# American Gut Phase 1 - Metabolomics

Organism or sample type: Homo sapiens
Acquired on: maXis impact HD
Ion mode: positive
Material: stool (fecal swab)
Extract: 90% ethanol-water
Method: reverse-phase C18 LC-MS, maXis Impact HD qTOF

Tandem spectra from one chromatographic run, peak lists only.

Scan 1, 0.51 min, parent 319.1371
83.0141 9
85.0645 8
97.0656 7
101.0584 9
183.9533 9
193.1007 8
201.0807 10
201.1247 13
202.0893 7
209.1108 8
213.8538 8
214.1134 17
221.9825 8
227.0934 10
239.0544 7
246.0700 7
260.0063 7
297.0410 12
301.1468 8
302.1131 14
303.0288 7
319.1348 100

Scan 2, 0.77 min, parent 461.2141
84.0814 5
173.0775 7
173.1098 6
218.1099 6
242.0993 100
243.1035 7
249.0375 6
249.1486 5
253.0677 11
266.9160 5
276.0832 11
288.1085 5
304.0390 5
317.0818 5
356.1033 9
369.1320 6
369.8952 7
398.0640 7
401.1647 5
411.1749 6
443.3221 6
458.1329 6

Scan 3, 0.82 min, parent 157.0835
115.9676 15
125.0025 14
137.0239 4
140.0675 6
144.0357 6
157.0844 100

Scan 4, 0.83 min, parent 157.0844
112.1120 11
112.9758 9
125.0029 12
126.0411 11
133.9697 23
140.0019 10
142.0391 10
143.0135 9
145.0228 11
146.0294 16
157.0841 100

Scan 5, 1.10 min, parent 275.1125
81.0728 11
138.0545 7
158.0898 12
159.0264 9
159.9813 5
196.0987 10
201.0476 6
209.9483 9
212.9554 8
222.8890 6
231.0671 9
231.0870 9
233.0156 6
243.0686 9
246.1091 8
250.0694 7
259.1096 12
275.1085 100

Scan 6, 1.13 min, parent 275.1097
145.0604 7
155.0140 4
178.1059 4
180.8863 7
180.9483 5
184.0665 6
196.9649 7
197.0468 7
203.1087 10
204.9356 8
210.9064 4
217.9384 5
226.9276 9
231.0634 8
245.0231 6
257.0903 4
259.1089 16
273.1484 6
273.1804 8
275.1115 100

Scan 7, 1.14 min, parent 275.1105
116.0707 3
137.0875 3
151.0750 4
156.8865 4
176.9348 3
179.0135 3
180.0172 3
181.9074 4
207.0004 3
210.9840 3
217.0195 5
227.9531 4
230.0964 3
231.0602 3
231.9435 4
252.9592 3
259.1224 14
260.1166 3
275.1117 100

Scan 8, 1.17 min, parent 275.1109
154.0897 4
160.0565 4
207.0198 3
207.0583 6
231.0772 5
231.1128 5
237.0907 4
250.0312 5
251.0402 5
252.9677 3
256.1040 7
257.0704 5
259.1199 5
259.2272 6
273.1811 6
275.1104 100

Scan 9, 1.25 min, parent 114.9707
74.9309 23
90.9484 100

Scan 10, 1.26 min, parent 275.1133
95.8938 58
155.9781 72
157.0303 68
171.0737 48
171.1348 50
185.0935 56
196.0544 46
200.9557 64
204.0493 92
205.8774 84
212.9051 48
223.0539 36
231.0803 62
255.0031 48
259.1161 100

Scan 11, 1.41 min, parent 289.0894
93.0528 6
106.0413 4
114.0693 7
144.1066 5
145.1118 4
159.9716 6
177.0430 4
204.0625 5
209.9446 4
224.9641 4
227.2002 3
231.0841 4
232.0864 6
244.0741 5
253.0529 5
256.0500 5
259.9446 5
267.8805 3
289.0894 100

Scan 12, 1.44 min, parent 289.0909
113.0586 5
144.1028 5
146.0415 11
151.0282 4
165.0066 3
166.0721 6
171.0136 4
178.0443 3
195.0527 7
215.0895 5
221.0757 4
231.2068 3
233.0672 4
238.9314 5
243.0515 4
247.0424 5
266.9119 3
276.8831 3
287.0803 6
289.0894 100

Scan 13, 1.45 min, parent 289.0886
135.0427 7
144.1373 6
147.1698 5
163.0192 5
184.1003 5
186.9336 5
187.1330 5
195.0545 6
207.0580 16
218.0597 5
222.0087 5
230.1348 7
231.0852 14
239.0796 5
239.9177 4
249.0042 4
256.8959 6
263.0179 5
266.9262 4
271.1194 4
283.0445 5
289.0905 100

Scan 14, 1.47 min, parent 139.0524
95.0107 12
95.0491 33
95.9759 33
97.9722 14
98.1111 13
100.9953 13
110.0959 15
116.9673 30
119.0065 17
126.0452 21
127.0403 11
135.0510 21
137.0161 19
139.0540 100

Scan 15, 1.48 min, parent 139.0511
97.0231 16
116.9648 27
120.0486 10
126.0431 19
126.9574 8
126.9881 12
127.9690 13
137.0118 9
139.0522 100

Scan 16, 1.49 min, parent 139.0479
77.0390 33
95.0486 100
95.0861 53
102.9495 35
119.0008 80
121.0298 92
124.0300 50
125.9653 37
126.0425 92
129.9743 37
134.9768 30
135.0471 95

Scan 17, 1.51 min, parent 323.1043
131.0022 11
145.0104 9
145.0298 12
163.0338 23
170.9704 9
189.0424 10
205.0645 8
233.0703 12
237.9473 8
243.0090 8
251.0773 31
261.0402 7
271.9650 10
272.9151 7
277.0960 100
278.0995 15
283.9616 15
295.1111 11
296.1091 7
304.1488 10
307.1327 7
321.1510 7

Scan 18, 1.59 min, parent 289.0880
130.0588 2
149.0924 4
172.0600 2
177.0091 3
179.0140 3
181.0654 2
207.0582 2
212.9488 2
221.0586 2
231.0837 10
231.1818 2
243.0910 2
243.1501 2
247.0864 2
256.9428 1
272.1394 2
273.1862 2
277.8564 2
287.1904 2
289.0882 100

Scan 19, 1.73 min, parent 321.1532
117.0702 8
208.0632 5
216.9937 5
221.0097 9
231.9695 8
244.9844 7
253.9609 9
256.9545 7
257.1421 5
264.0331 9
277.0984 7
281.8855 7
282.0171 14
282.8897 8
287.1242 8
288.9827 7
303.1468 29
311.0540 6
319.1297 24
319.1588 10
319.2015 9
321.1538 100

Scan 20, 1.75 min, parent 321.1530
112.1113 5
123.0775 8
155.9245 12
159.0366 11
171.1377 8
181.0948 7
203.0927 8
237.0317 6
251.8902 6
254.0465 8
258.0550 7
259.8918 9
275.0824 7
275.1564 7
283.2477 9
300.0963 6
303.1399 78
305.1480 9
306.1658 7
317.0591 10
319.1367 6
321.1508 100

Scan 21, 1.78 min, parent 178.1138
92.0579 38
119.0509 100
121.0887 55
149.0129 78
150.0419 42
151.0172 40

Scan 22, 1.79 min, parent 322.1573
132.0754 5
135.0449 5
162.9415 4
175.1278 3
180.0721 4
185.0680 5
205.0467 4
209.0916 3
230.1208 5
232.0772 3
246.0975 4
251.0751 5
252.9034 4
274.9231 6
278.0331 3
284.1224 3
298.1006 5
303.1438 100
304.1428 29
305.1479 3
320.0837 3
322.1546 29

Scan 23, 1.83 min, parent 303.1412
155.0710 9
158.0999 8
158.1138 9
167.1164 8
190.0915 7
205.0194 13
210.0080 6
223.1370 9
237.0107 5
238.1365 7
238.9430 8
242.0711 6
247.0805 6
257.2214 7
276.8747 7
278.0501 8
287.0679 5
287.1517 10
301.0641 7
303.1415 100

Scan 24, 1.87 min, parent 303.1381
79.0542 8
81.0375 11
125.0931 7
126.0532 12
152.0520 6
185.1003 8
193.0207 7
198.0891 5
202.0970 7
204.8730 5
209.9806 5
210.0873 7
217.1098 6
279.1621 5
282.0770 9
283.1485 8
286.0603 8
294.1837 7
294.8608 5
301.1174 8
301.1840 7
303.1400 100

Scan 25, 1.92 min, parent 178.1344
114.9703 19
119.0481 100
121.0645 29
135.9446 14
149.0155 25
158.9629 19

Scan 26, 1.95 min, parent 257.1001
122.0583 8
130.0719 6
140.0693 9
196.0975 5
201.1836 6
205.0696 5
214.9731 6
220.9690 6
221.9604 7
232.9646 9
239.0004 6
239.1486 10
250.9453 7
257.1011 100

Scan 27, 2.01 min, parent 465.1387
81.0714 7
151.0346 9
185.0435 7
214.9964 12
228.0046 8
253.0253 10
254.1433 7
261.1390 13
270.8524 8
324.1402 9
335.0743 10
337.0791 8
339.0465 10
370.1307 8
375.1477 8
385.1571 12
390.2630 12
437.9270 8
443.5002 8
445.8741 8
449.1921 10
465.1370 100

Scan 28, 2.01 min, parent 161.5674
97.9940 14
114.0890 16
119.0015 17
126.0443 71
139.0528 58
145.0157 21
147.0013 18
148.0556 100
149.0538 24

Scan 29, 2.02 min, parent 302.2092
89.0597 43
133.0857 32
134.0904 5
177.1124 17
195.1231 3
221.1404 4
239.1501 4
283.1765 100
284.1786 22
285.1795 3

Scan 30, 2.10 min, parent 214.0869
111.0822 7
115.0568 10
126.9960 8
141.0666 8
144.0014 5
144.0404 5
144.0791 7
154.0672 32
155.0678 7
156.0296 5
166.0577 6
167.0759 13
168.0811 100
169.0859 9
172.0754 7
179.0621 6
214.0880 58

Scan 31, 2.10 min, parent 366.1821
108.0466 6
158.0751 5
175.1091 7
193.0292 5
194.0604 5
201.0540 5
201.1065 5
214.1297 5
218.1001 5
247.1426 7
250.9609 6
277.1036 6
291.0662 5
301.0950 6
303.1254 5
321.1425 8
323.0525 6
347.1660 100
348.1234 7
348.1718 26
360.2192 10
366.1816 44

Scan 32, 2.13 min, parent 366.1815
158.1133 5
175.0419 5
181.1036 5
188.0407 6
190.0490 5
196.0960 4
202.0488 4
235.0648 5
267.1173 5
277.0771 5
281.0871 6
299.0891 5
313.1162 6
320.6590 5
321.1242 8
331.1077 6
347.1699 100
348.1697 11
349.0681 5
349.1708 5
364.1544 9
366.1784 23

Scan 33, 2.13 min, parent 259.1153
115.9982 8
135.0356 8
156.1732 9
157.0951 6
158.1183 6
189.0449 8
198.0554 9
207.0526 9
214.0758 5
226.9810 8
235.0154 8
240.1261 13
250.1015 7
259.1156 100

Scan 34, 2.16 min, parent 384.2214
87.0465 12
96.0684 7
103.0368 9
119.0816 8
137.0610 8
181.0204 7
188.1059 9
217.0937 8
230.1085 8
250.9513 7
256.0384 9
257.1939 7
260.0577 7
268.9594 8
276.0756 8
285.1172 7
326.8883 10
334.9504 7
340.2158 10
341.1837 7
343.0996 8
384.2217 100

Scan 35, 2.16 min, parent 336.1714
88.0469 7
104.0561 7
104.9655 10
173.0989 7
180.0740 9
180.1024 10
189.0509 8
198.1134 10
204.0941 8
273.0125 9
279.9926 8
289.0986 7
303.1458 100
304.1483 27
305.0389 7
311.0681 7
316.1497 8
320.9238 8
325.1093 9
332.2434 9
334.1107 11
336.1701 56

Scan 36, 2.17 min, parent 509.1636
138.0528 5
146.0416 4
156.0886 5
187.0326 4
198.0812 4
211.1063 5
213.0774 6
219.0584 4
241.1058 10
244.1314 4
283.1114 5
292.1831 4
302.9850 6
325.1129 4
353.3034 5
403.9400 5
417.2097 5
428.0804 6
463.7823 6
506.0067 5
507.1507 6
509.1639 100

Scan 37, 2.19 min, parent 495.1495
81.0313 3
100.0767 3
150.0605 2
151.0353 3
172.0415 3
203.0652 3
222.0257 2
253.1381 2
269.1205 3
278.0975 3
287.1858 3
326.1729 3
337.0096 3
347.2969 3
372.2004 3
375.1995 5
401.1399 3
410.7862 3
415.1837 5
441.9982 3
493.0175 3
495.1508 100

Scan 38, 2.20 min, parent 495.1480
95.0881 6
120.0832 4
154.0706 4
161.0826 4
171.9921 3
182.0769 5
199.0949 4
228.0488 7
241.0977 5
256.0491 4
286.0724 3
314.9530 4
353.2776 3
354.9964 3
368.1912 3
375.1892 13
376.2000 5
385.2340 3
435.9793 5
480.0803 4
492.3038 4
495.1482 100

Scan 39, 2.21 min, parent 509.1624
147.0434 10
149.0149 9
174.0691 10
191.0980 9
239.1383 10
249.1017 9
266.9975 10
273.2212 9
284.0843 12
330.1353 10
345.2770 17
359.0349 10
367.1590 10
369.1779 12
387.2010 10
393.0920 9
394.1694 14
418.2116 11
445.2723 10
476.2116 16
481.3082 14
509.1661 100

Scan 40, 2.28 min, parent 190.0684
99.0420 3
102.9785 2
121.9749 2
126.0435 11
126.9526 3
127.9778 2
130.9648 3
133.0658 2
135.0514 5
139.0512 10
147.0214 2
147.0386 5
148.0566 6
150.9923 3
160.1158 2
161.0646 48
163.0345 2
168.0540 9
169.0438 4
178.9991 5
181.0392 4
190.0684 100

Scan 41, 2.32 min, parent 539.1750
114.8813 3
124.0742 3
133.0850 4
197.1208 2
231.1027 3
237.0755 3
269.1809 3
289.0738 3
353.0681 3
404.1198 3
411.1634 3
419.2260 13
420.0648 3
420.2384 4
434.1518 3
439.2054 3
439.2480 4
461.0562 3
473.1285 5
537.1360 5
537.2282 5
539.1769 100

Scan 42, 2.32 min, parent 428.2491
132.0808 11
133.0849 8
165.0668 9
166.0853 9
170.0059 11
173.0976 11
188.0777 10
200.0166 10
253.1346 9
269.1807 9
302.1908 12
309.0688 11
313.1489 10
326.1922 11
334.1120 10
340.1165 9
341.1098 13
348.0597 10
390.1327 11
405.9818 10
411.1331 9
428.2478 100

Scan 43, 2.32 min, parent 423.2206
171.0918 7
197.1393 13
221.9930 7
228.0170 8
251.0885 7
257.0344 7
257.1041 7
259.0409 7
270.1393 11
279.1177 7
293.0953 10
331.0958 7
369.2630 7
394.3760 12
401.1402 8
404.1701 8
405.1756 85
406.1747 15
407.1502 9
420.2407 11
421.1679 12
423.2241 100

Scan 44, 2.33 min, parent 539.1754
151.0336 3
195.0579 4
205.1107 3
239.0890 3
243.1264 3
264.8772 3
285.0202 3
303.1443 3
352.9850 3
376.8688 3
395.0510 4
405.4568 4
419.2224 15
435.2321 3
438.3806 3
439.2426 4
448.9982 3
456.9185 3
518.1321 3
521.3262 3
537.1515 4
539.1741 100

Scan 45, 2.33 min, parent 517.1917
138.1054 7
158.0944 5
205.1008 6
231.1092 24
240.1012 7
261.1063 7
264.9819 5
290.1186 6
297.2490 7
303.0680 6
331.1454 5
347.8155 6
393.2052 6
429.2274 5
437.2373 100
437.7689 7
438.2404 20
439.2420 13
446.8024 6
458.2935 6
496.2724 7
514.2460 6

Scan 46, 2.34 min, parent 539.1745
109.0046 4
160.0767 4
167.0513 4
243.0854 4
253.0976 4
268.1258 4
283.1078 4
289.1260 4
300.1909 4
301.0248 6
324.0812 4
334.9980 4
393.1809 4
419.2356 7
420.2308 7
423.0373 4
434.2022 4
437.3150 5
454.9497 4
468.1566 5
537.1335 7
539.1719 100

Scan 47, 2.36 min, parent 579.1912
122.0616 9
152.0479 13
177.0598 13
184.0889 18
237.1070 15
257.0958 9
258.9894 9
293.0140 100
294.0121 34
297.1433 9
303.0727 10
307.1194 9
308.9850 12
309.9899 9
343.0055 9
346.1311 10
352.1319 10
355.0533 9
403.1374 9
499.9846 9
505.2929 10
541.0372 9

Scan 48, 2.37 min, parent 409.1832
319.1355 2
363.1680 2
365.1517 2
407.1895 100
409.1843 55

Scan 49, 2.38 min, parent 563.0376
139.0717 5
143.1080 5
185.0916 5
187.1122 4
224.1065 4
261.1207 5
271.0296 18
272.0309 4
293.0141 100
294.0204 12
295.0143 10
311.0277 8
312.1414 4
330.1267 5
353.0904 4
366.0196 5
368.2083 4
466.1885 4
494.1306 4
494.4924 5
501.1732 4
560.2136 6

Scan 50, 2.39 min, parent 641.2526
89.0598 20
133.0858 24
156.0114 12
177.1133 10
221.1415 2
271.0323 14
327.2039 3
371.2282 100
372.2307 17
373.2340 3

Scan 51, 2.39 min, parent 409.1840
349.1839 10
350.1898 3
407.1893 100
409.1836 81

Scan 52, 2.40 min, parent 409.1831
349.1837 16
350.1869 2
407.1894 100
409.1867 16

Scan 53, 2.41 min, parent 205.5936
96.8761 6
117.0353 5
126.0442 11
128.1441 4
131.0863 3
139.0511 23
140.0688 4
145.0188 14
148.0594 7
149.9678 5
151.1218 4
152.0602 4
161.0655 100
162.0672 3
163.0279 18
181.0407 15
183.0008 3
183.0790 98
184.0783 6
185.0816 5
189.0438 21
190.0430 5

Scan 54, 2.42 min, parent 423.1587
177.0458 2
189.0416 3
207.0548 2
221.0726 3
233.0681 3
251.0815 4
295.1037 2
305.1581 2
363.1629 22
364.1709 3
365.1440 5
421.1695 100
423.1613 82

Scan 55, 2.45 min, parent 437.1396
113.9688 4
131.1226 9
175.1488 4
201.1268 4
207.1211 4
221.0717 7
227.0584 5
245.1555 6
246.0752 5
252.0956 5
267.0930 4
287.8088 6
293.0629 5
324.1548 5
335.1423 7
365.0672 6
379.1320 9
390.2836 5
420.1530 5
435.2133 16
435.2617 12
437.1379 100

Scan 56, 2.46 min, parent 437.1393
96.0887 5
133.0169 6
159.0335 7
161.1061 5
189.0942 9
199.1234 7
223.0492 7
233.0684 6
237.0853 6
243.1341 5
244.0950 9
251.0798 11
265.1058 6
300.1215 6
305.1170 6
308.0328 5
308.1472 7
419.1453 7
422.1124 6
435.2209 37
435.2916 9
437.1407 100

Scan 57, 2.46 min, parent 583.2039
157.1084 8
223.0949 7
241.0992 6
293.1420 6
297.8654 8
316.0425 7
423.1414 6
428.1683 7
461.1381 8
463.2488 9
465.2679 12
477.1213 6
481.0636 6
481.2650 8
505.6619 7
508.1608 6
539.1769 7
551.1671 6
561.0941 7
565.1595 6
576.6624 8
583.2067 100

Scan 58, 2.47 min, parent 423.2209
363.1624 16
364.1653 3
391.1911 2
421.1690 100
423.2212 26

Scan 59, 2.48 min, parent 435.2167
89.0654 16
114.0546 7
145.1005 9
179.0677 9
193.1191 13
214.1209 7
271.1790 8
294.9705 13
301.1344 13
319.1370 13
322.8981 8
330.9641 8
339.1157 9
340.1808 11
341.1839 9
365.0182 8
379.1343 8
383.1245 10
385.2014 8
386.9302 8
433.2833 14
435.2191 100

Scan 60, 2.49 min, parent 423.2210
87.0395 5
159.9245 5
163.0256 4
163.0825 7
165.0925 6
191.0079 5
260.0873 4
262.1345 4
269.1313 5
272.9460 4
328.9441 4
363.1585 10
365.1451 5
377.1641 5
390.1869 6
391.1910 16
396.1707 6
405.1790 14
407.2204 6
421.0844 4
421.1667 93
423.2215 100
